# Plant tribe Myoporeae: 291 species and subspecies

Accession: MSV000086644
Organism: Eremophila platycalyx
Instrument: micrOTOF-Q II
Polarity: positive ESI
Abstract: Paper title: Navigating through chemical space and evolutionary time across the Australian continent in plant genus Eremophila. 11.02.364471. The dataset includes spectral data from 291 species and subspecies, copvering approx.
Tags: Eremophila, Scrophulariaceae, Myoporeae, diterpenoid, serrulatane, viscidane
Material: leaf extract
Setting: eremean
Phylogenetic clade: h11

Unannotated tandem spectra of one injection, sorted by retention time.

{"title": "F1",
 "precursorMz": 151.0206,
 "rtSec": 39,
 "ms2": {"66.018": 20, "67.021": 5, "68.982": 100, "69.982": 12, "70.978": 10, "82.014": 20, "86.993": 25, "88.989": 5, "96.991": 13, "110.008": 47, "111.008": 6, "112.007": 9, "128.019": 21, "146.030": 4}}

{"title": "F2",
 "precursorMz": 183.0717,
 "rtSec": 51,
 "ms2": {"69.034": 100, "70.038": 8, "71.048": 6, "73.031": 6, "81.033": 6, "83.051": 21, "85.027": 22, "95.049": 6, "99.043": 13, "104.110": 16, "123.054": 6, "129.053": 5, "149.045": 6}}

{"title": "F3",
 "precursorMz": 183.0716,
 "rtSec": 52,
 "ms2": {"65.038": 5, "69.033": 100, "71.053": 5, "77.038": 6, "83.054": 18, "85.027": 24, "86.099": 8, "87.066": 7, "91.054": 10, "95.048": 7, "99.040": 13, "103.045": 7, "104.109": 6, "111.047": 6}}

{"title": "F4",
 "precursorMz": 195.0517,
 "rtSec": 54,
 "ms2": {"77.038": 45, "81.034": 6, "81.069": 6, "91.055": 43, "93.070": 43, "103.054": 30, "105.068": 9, "107.054": 6, "109.065": 8, "119.048": 7, "121.065": 100, "122.069": 9, "131.049": 6, "149.061": 17}}

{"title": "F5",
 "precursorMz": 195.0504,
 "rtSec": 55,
 "ms2": {"77.038": 52, "79.056": 15, "81.038": 6, "81.069": 21, "91.055": 47, "93.069": 45, "94.071": 6, "95.045": 6, "103.055": 21, "105.069": 8, "121.065": 100, "122.067": 10, "131.053": 5, "149.058": 27}}

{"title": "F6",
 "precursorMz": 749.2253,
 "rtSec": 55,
 "ms2": {"149.060": 10, "167.072": 5, "177.054": 11, "195.066": 100, "196.069": 14, "197.080": 6, "213.077": 82, "214.078": 10, "215.092": 4, "375.130": 5}}

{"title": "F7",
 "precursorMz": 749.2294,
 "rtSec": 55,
 "ms2": {"149.062": 9, "167.071": 6, "177.053": 10, "195.065": 100, "196.068": 10, "197.080": 5, "213.076": 84, "214.077": 9, "357.118": 5}}

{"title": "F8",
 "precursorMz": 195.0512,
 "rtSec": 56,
 "ms2": {"77.039": 32, "79.053": 17, "81.035": 6, "81.068": 18, "91.055": 48, "92.061": 5, "93.072": 21, "95.084": 5, "103.054": 19, "105.073": 7, "121.065": 100, "122.069": 10, "131.046": 6, "149.057": 19}}

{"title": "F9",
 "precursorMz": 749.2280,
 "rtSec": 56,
 "ms2": {"149.061": 10, "167.067": 7, "177.057": 10, "195.065": 100, "196.070": 11, "213.076": 87, "214.080": 7, "215.091": 4}}

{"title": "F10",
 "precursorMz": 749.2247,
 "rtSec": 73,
 "ms2": {"149.063": 7, "167.070": 10, "177.052": 10, "195.065": 100, "196.070": 4, "213.076": 74, "214.077": 16, "357.111": 4, "375.144": 5}}

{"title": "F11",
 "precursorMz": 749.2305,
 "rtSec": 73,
 "ms2": {"149.060": 8, "167.069": 10, "177.053": 11, "195.066": 100, "196.071": 12, "213.076": 78, "214.081": 11}}

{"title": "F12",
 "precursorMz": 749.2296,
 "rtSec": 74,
 "ms2": {"149.060": 5, "167.068": 5, "177.056": 11, "195.066": 100, "196.067": 7, "213.075": 88, "214.079": 8, "375.130": 5}}

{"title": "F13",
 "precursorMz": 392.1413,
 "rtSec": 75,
 "ms2": {"85.028": 7, "93.067": 6, "121.063": 19, "122.061": 7, "123.070": 7, "149.059": 100, "150.063": 20, "159.040": 5, "167.069": 25, "177.056": 62, "178.059": 9, "195.065": 86, "196.066": 6, "213.084": 5}}

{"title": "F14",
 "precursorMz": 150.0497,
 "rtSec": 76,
 "ms2": {"77.038": 100, "78.043": 7, "79.053": 4, "81.031": 10, "81.069": 6, "91.054": 54, "93.074": 8, "95.050": 8, "103.055": 13, "121.068": 6}}

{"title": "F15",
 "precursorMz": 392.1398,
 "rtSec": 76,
 "ms2": {"93.070": 8, "105.070": 7, "121.063": 21, "149.060": 100, "150.063": 10, "163.058": 5, "167.070": 16, "177.053": 57, "178.057": 5, "179.069": 7, "195.066": 49, "196.070": 6, "213.078": 7, "302.144": 5}}

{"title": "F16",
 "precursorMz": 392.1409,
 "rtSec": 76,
 "ms2": {"85.029": 5, "97.030": 6, "121.062": 16, "121.093": 5, "149.059": 100, "150.068": 7, "159.042": 6, "159.067": 5, "167.069": 17, "177.054": 79, "178.060": 10, "195.063": 52, "196.069": 8, "213.076": 7}}

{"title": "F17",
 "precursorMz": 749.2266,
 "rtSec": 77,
 "ms2": {"149.060": 8, "167.070": 6, "177.054": 12, "195.065": 100, "196.068": 11, "213.076": 80, "214.080": 10, "357.118": 4, "375.128": 5}}

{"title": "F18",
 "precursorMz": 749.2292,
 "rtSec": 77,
 "ms2": {"149.058": 10, "167.070": 6, "177.053": 13, "195.065": 100, "196.070": 10, "213.075": 82, "214.082": 9}}

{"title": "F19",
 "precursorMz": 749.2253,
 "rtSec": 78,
 "ms2": {"149.060": 7, "167.070": 8, "177.057": 8, "195.066": 100, "196.070": 11, "213.076": 81, "214.080": 9, "357.116": 5, "375.132": 6}}

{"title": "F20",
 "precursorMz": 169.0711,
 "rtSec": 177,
 "ms2": {"65.038": 34, "67.054": 76, "79.053": 18, "81.069": 38, "83.048": 44, "91.059": 8, "93.035": 11, "95.051": 9, "95.085": 23, "105.067": 8, "109.067": 9, "111.044": 100, "112.045": 11, "123.083": 8}}

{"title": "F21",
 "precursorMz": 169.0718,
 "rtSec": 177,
 "ms2": {"65.039": 31, "67.053": 69, "77.037": 5, "79.054": 21, "81.069": 39, "83.049": 38, "85.066": 5, "93.036": 14, "95.085": 23, "105.070": 16, "109.063": 9, "111.044": 100, "112.048": 8, "123.081": 7}}

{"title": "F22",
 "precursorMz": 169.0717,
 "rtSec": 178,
 "ms2": {"65.038": 25, "67.054": 87, "77.041": 8, "79.053": 35, "81.068": 39, "83.049": 57, "84.053": 5, "91.059": 7, "93.034": 16, "95.089": 7, "105.070": 14, "111.044": 100, "112.051": 5, "123.079": 8}}

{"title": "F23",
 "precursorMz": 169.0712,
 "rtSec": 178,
 "ms2": {"65.040": 26, "67.053": 60, "71.047": 11, "79.057": 17, "81.069": 54, "83.048": 52, "93.033": 12, "95.086": 18, "105.072": 20, "107.053": 8, "109.065": 8, "111.044": 100, "112.044": 7, "123.078": 11}}

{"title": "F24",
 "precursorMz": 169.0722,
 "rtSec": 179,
 "ms2": {"65.039": 19, "67.054": 59, "77.040": 5, "79.054": 20, "81.070": 39, "83.051": 33, "93.034": 13, "95.045": 6, "95.084": 15, "103.053": 5, "105.070": 17, "109.063": 10, "111.044": 100, "123.079": 7}}

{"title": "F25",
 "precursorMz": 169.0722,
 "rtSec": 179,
 "ms2": {"65.039": 24, "67.054": 76, "77.038": 9, "79.055": 24, "81.070": 44, "83.050": 53, "93.035": 11, "93.069": 8, "95.085": 18, "105.071": 12, "109.063": 11, "111.044": 100, "112.046": 5, "123.078": 8}}

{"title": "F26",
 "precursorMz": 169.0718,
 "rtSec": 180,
 "ms2": {"65.039": 31, "67.053": 79, "77.038": 5, "79.054": 33, "81.069": 30, "83.051": 40, "93.032": 20, "93.071": 5, "95.085": 12, "105.072": 11, "109.065": 9, "111.044": 100, "112.046": 8, "123.083": 8}}

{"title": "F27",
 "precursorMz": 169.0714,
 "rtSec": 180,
 "ms2": {"65.038": 26, "67.054": 78, "77.037": 10, "79.055": 21, "81.070": 34, "83.049": 47, "93.033": 22, "93.065": 11, "95.088": 18, "103.055": 7, "105.068": 19, "109.067": 11, "111.044": 100, "123.081": 10}}

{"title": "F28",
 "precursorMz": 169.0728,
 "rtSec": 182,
 "ms2": {"65.040": 30, "67.055": 56, "68.056": 8, "77.040": 8, "79.054": 23, "81.070": 33, "83.049": 48, "93.033": 17, "93.069": 9, "95.085": 15, "105.071": 22, "109.067": 7, "111.045": 100, "112.048": 7}}

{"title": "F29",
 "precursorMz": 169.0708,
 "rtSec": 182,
 "ms2": {"65.038": 21, "67.055": 61, "71.052": 6, "77.039": 7, "79.054": 25, "81.069": 25, "83.048": 42, "91.054": 11, "93.032": 13, "93.067": 8, "95.085": 20, "105.069": 15, "111.045": 100, "123.080": 11}}

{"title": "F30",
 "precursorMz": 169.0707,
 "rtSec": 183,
 "ms2": {"65.038": 32, "67.054": 70, "71.052": 6, "79.055": 19, "81.069": 38, "83.049": 42, "91.052": 9, "93.033": 14, "95.087": 19, "105.071": 15, "109.067": 6, "109.081": 7, "111.043": 100, "112.046": 7}}

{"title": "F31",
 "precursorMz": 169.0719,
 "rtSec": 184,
 "ms2": {"65.039": 15, "67.054": 45, "71.049": 6, "77.037": 5, "79.054": 14, "81.070": 29, "83.049": 35, "91.056": 6, "93.034": 9, "93.072": 5, "95.087": 25, "105.070": 15, "109.068": 9, "111.043": 100}}

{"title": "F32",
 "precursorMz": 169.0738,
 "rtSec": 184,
 "ms2": {"65.039": 16, "67.054": 60, "79.054": 24, "81.069": 38, "83.049": 46, "91.054": 6, "93.034": 10, "93.070": 7, "95.088": 16, "98.034": 6, "105.069": 21, "109.062": 7, "111.044": 100, "123.081": 7}}

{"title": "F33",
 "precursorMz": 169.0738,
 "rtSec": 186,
 "ms2": {"65.039": 17, "67.055": 57, "71.048": 9, "79.054": 20, "81.069": 40, "83.048": 53, "91.055": 9, "93.033": 16, "95.086": 17, "105.072": 12, "109.063": 6, "111.044": 100, "112.045": 9, "123.079": 9}}

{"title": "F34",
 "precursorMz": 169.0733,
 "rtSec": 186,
 "ms2": {"65.039": 20, "67.054": 67, "77.038": 6, "79.055": 18, "81.069": 40, "83.049": 40, "93.036": 10, "93.071": 5, "95.087": 11, "105.069": 17, "109.067": 8, "111.044": 100, "112.047": 5, "123.082": 7}}

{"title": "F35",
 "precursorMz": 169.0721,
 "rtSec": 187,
 "ms2": {"65.040": 16, "67.055": 53, "71.049": 5, "77.037": 6, "79.055": 15, "81.070": 31, "83.048": 35, "91.056": 8, "93.035": 13, "95.087": 12, "105.069": 10, "109.066": 9, "111.044": 100}}

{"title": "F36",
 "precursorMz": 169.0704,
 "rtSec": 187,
 "ms2": {"65.039": 31, "67.054": 64, "77.039": 9, "79.053": 22, "81.070": 37, "83.049": 52, "91.054": 10, "93.034": 17, "95.085": 24, "103.052": 5, "105.071": 16, "111.044": 100, "112.048": 7, "123.081": 7}}

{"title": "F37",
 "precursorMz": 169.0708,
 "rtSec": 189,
 "ms2": {"65.038": 28, "67.055": 43, "68.057": 5, "79.055": 24, "81.070": 23, "83.049": 40, "91.055": 5, "93.033": 19, "93.070": 6, "95.048": 6, "95.084": 14, "105.076": 10, "111.044": 100, "123.084": 11}}

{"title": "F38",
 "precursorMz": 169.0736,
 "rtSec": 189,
 "ms2": {"65.039": 27, "67.054": 84, "77.038": 5, "79.053": 22, "81.031": 6, "81.070": 42, "83.049": 37, "91.054": 9, "93.034": 14, "95.088": 13, "105.076": 15, "109.064": 7, "111.044": 100, "112.042": 7}}

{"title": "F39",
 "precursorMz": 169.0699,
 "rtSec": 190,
 "ms2": {"65.040": 34, "67.054": 56, "71.049": 5, "77.041": 6, "79.053": 28, "81.069": 35, "83.051": 53, "93.034": 15, "95.085": 16, "105.070": 10, "109.063": 13, "111.045": 100, "112.048": 8, "123.078": 8}}

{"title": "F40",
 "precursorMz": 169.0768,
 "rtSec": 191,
 "ms2": {"65.039": 25, "67.055": 75, "79.056": 18, "81.069": 37, "83.050": 44, "91.055": 9, "93.032": 21, "93.070": 9, "95.086": 27, "105.071": 11, "109.062": 10, "111.044": 100, "112.050": 8, "123.080": 7}}

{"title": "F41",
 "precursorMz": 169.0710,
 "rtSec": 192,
 "ms2": {"65.039": 38, "67.054": 53, "79.054": 28, "81.070": 37, "83.049": 41, "91.054": 12, "93.034": 17, "95.085": 20, "98.036": 7, "105.070": 8, "109.065": 9, "111.043": 100, "112.047": 6, "123.082": 5}}

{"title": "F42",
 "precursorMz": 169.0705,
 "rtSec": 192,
 "ms2": {"65.039": 21, "67.054": 55, "77.037": 8, "79.054": 35, "81.034": 5, "81.069": 47, "83.049": 39, "91.055": 10, "93.035": 21, "95.085": 15, "105.073": 10, "109.064": 9, "111.044": 100, "123.082": 10}}

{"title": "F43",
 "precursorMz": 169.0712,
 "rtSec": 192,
 "ms2": {"65.039": 27, "67.055": 51, "77.038": 8, "79.055": 30, "81.070": 27, "83.048": 54, "91.055": 13, "93.033": 15, "95.086": 15, "103.054": 5, "105.071": 6, "109.065": 7, "111.044": 100, "123.084": 8}}

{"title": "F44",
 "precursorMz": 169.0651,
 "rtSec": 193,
 "ms2": {"65.038": 33, "67.054": 60, "79.056": 26, "81.070": 39, "83.048": 58, "93.032": 20, "93.071": 7, "95.051": 7, "95.086": 20, "105.072": 17, "109.064": 7, "111.044": 100, "112.047": 8, "123.081": 12}}

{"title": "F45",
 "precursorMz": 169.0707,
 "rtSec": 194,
 "ms2": {"65.037": 25, "67.053": 58, "68.064": 5, "79.056": 19, "81.070": 39, "82.077": 5, "83.050": 45, "91.055": 7, "93.033": 21, "95.086": 17, "105.071": 11, "111.044": 100, "112.047": 7, "123.080": 12}}

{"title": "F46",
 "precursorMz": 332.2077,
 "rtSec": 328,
 "ms2": {"92.053": 49, "109.105": 40, "118.066": 91, "119.072": 40, "121.101": 38, "123.114": 43, "144.082": 38, "174.091": 35, "188.109": 47, "192.101": 55, "238.152": 33, "254.186": 37, "256.163": 36, "314.208": 100}}

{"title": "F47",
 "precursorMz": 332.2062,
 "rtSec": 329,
 "ms2": {"107.085": 37, "118.066": 89, "119.069": 24, "135.113": 31, "146.097": 22, "158.098": 34, "162.107": 26, "164.102": 21, "174.092": 47, "188.109": 32, "192.103": 56, "238.154": 26, "256.167": 22, "314.214": 100}}

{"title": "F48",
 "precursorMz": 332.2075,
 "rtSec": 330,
 "ms2": {"71.047": 14, "81.068": 19, "106.063": 16, "107.087": 14, "118.065": 100, "119.071": 33, "123.116": 26, "132.084": 13, "162.087": 20, "164.106": 19, "174.098": 19, "192.101": 32, "314.211": 95, "315.207": 40}}

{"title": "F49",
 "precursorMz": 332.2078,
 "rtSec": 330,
 "ms2": {"83.083": 14, "118.065": 100, "119.073": 23, "123.121": 15, "133.101": 14, "144.082": 19, "146.097": 28, "164.107": 14, "170.093": 15, "174.097": 18, "188.108": 13, "192.102": 53, "296.200": 27, "314.211": 57}}

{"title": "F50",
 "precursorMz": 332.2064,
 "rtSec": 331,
 "ms2": {"95.085": 16, "118.065": 100, "119.070": 35, "144.084": 25, "146.100": 29, "162.089": 31, "170.092": 23, "174.089": 44, "188.105": 17, "192.101": 53, "284.199": 33, "296.207": 38, "314.216": 84, "315.208": 18}}

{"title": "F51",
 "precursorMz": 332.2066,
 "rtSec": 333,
 "ms2": {"107.085": 12, "118.065": 100, "119.072": 31, "123.118": 18, "133.103": 13, "144.083": 16, "162.090": 13, "164.104": 12, "174.088": 22, "192.103": 36, "284.199": 20, "296.200": 26, "314.209": 84, "315.215": 16}}

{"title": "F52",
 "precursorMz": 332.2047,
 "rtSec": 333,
 "ms2": {"106.064": 17, "118.066": 84, "119.074": 29, "123.117": 27, "144.084": 26, "146.098": 18, "162.090": 23, "174.089": 24, "188.108": 23, "192.101": 55, "284.198": 43, "296.199": 38, "314.212": 100, "315.215": 18}}

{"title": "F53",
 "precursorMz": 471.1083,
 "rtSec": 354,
 "ms2": {"71.049": 32, "85.029": 43, "129.055": 20, "147.066": 10, "163.039": 100, "164.042": 10, "325.095": 12}}

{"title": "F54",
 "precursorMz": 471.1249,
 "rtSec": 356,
 "ms2": {"71.050": 29, "85.029": 41, "129.055": 26, "147.068": 7, "163.039": 100, "164.042": 11, "325.094": 10}}

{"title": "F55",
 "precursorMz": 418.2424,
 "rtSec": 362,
 "ms2": {"109.096": 31, "175.067": 38, "332.231": 100}}

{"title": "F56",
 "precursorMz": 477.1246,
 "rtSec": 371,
 "ms2": {"97.032": 6, "163.040": 100, "164.042": 16, "181.045": 5, "325.094": 18}}

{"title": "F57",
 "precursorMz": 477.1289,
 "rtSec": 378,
 "ms2": {"97.028": 6, "163.039": 100, "164.041": 14, "181.050": 5, "325.096": 19}}

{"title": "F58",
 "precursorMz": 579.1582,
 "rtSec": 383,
 "ms2": {"129.049": 13, "177.056": 5, "203.064": 6, "215.081": 6, "271.056": 100, "272.056": 15, "433.114": 47, "434.118": 12}}

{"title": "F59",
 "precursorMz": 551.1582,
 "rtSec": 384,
 "ms2": {"145.026": 4, "177.055": 100, "178.056": 20, "321.100": 5, "322.100": 5, "339.108": 14}}

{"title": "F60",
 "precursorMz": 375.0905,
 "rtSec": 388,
 "ms2": {"117.032": 6, "121.065": 13, "145.027": 5, "149.063": 21, "150.062": 7, "159.040": 6, "163.038": 100, "164.043": 6, "175.041": 5, "177.054": 47, "181.049": 10, "195.067": 6, "293.075": 5, "311.085": 6}}
